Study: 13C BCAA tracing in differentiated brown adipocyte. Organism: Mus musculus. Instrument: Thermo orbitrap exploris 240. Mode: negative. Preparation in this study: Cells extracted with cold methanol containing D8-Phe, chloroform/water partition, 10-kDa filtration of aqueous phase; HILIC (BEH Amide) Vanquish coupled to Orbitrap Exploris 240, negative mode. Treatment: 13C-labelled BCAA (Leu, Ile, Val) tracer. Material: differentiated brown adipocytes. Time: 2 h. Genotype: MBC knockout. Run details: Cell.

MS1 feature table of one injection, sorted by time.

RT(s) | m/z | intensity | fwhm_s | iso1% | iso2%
34 | 320.9975 | 7.4e4 | 4 | - | -
34 | 215.0020 | 6.7e4 | 3 | - | -
34 | 165.0226 | 6.7e4 | 2 | - | -
35 | 323.1688 | 5.4e5 | 4 | - | -
35 | 169.0142 | 5.0e5 | 3 | - | -
35 | 283.1374 | 3.7e5 | 4 | - | -
35 | 281.1429 | 2.5e5 | 3 | - | -
36 | 793.4032 | 9.3e5 | 3 | - | -
36 | 571.0955 | 6.6e5 | 3 | - | -
36 | 497.0928 | 5.6e5 | 3 | - | -
36 | 309.1532 | 5.4e5 | 4 | - | -
36 | 493.4052 | 3.1e5 | 4 | 51 | -
36 | 129.0557 | 9.2e4 | 6 | - | -
36 | 547.2618 | 5.5e5 | 3 | - | -
36 | 295.1373 | 5.3e5 | 3 | - | -
36 | 113.9914 | 4.4e5 | 10 | - | -
36 | 415.2492 | 3.5e5 | 3 | - | -
36 | 154.9988 | 2.9e5 | 4 | - | -
36 | 326.9906 | 1.6e5 | 3 | - | -
36 | 166.0816 | 8.8e4 | 11 | - | -
37 | 91.0220 | 8.0e5 | 4 | - | -
37 | 297.0474 | 8.0e5 | 4 | - | -
37 | 487.0546 | 6.6e5 | 3 | - | -
37 | 203.0856 | 6.4e5 | 3 | - | -
37 | 266.1196 | 5.1e5 | 3 | - | -
37 | 561.0725 | 4.9e5 | 3 | - | -
37 | 179.0374 | 3.6e5 | 11 | - | -
37 | 221.1549 | 3.5e5 | 3 | - | -
37 | 418.2233 | 3.4e5 | 3 | - | -
37 | 375.0417 | 3.2e5 | 3 | - | -
37 | 180.0302 | 2.0e5 | 3 | - | -
37 | 129.0306 | 1.9e5 | 7 | - | -
37 | 437.0399 | 1.6e5 | 4 | - | -
37 | 75.0087 | 1.6e5 | 19 | - | -
37 | 127.0025 | 1.2e5 | 9 | - | -
37 | 91.0209 | 1.2e5 | 3 | - | -
37 | 156.0052 | 1.0e5 | 9 | - | -
37 | 136.1075 | 9.8e4 | 23 | - | -
37 | 121.9996 | 9.2e4 | 10 | - | -
38 | 349.2050 | 6.3e5 | 3 | - | -
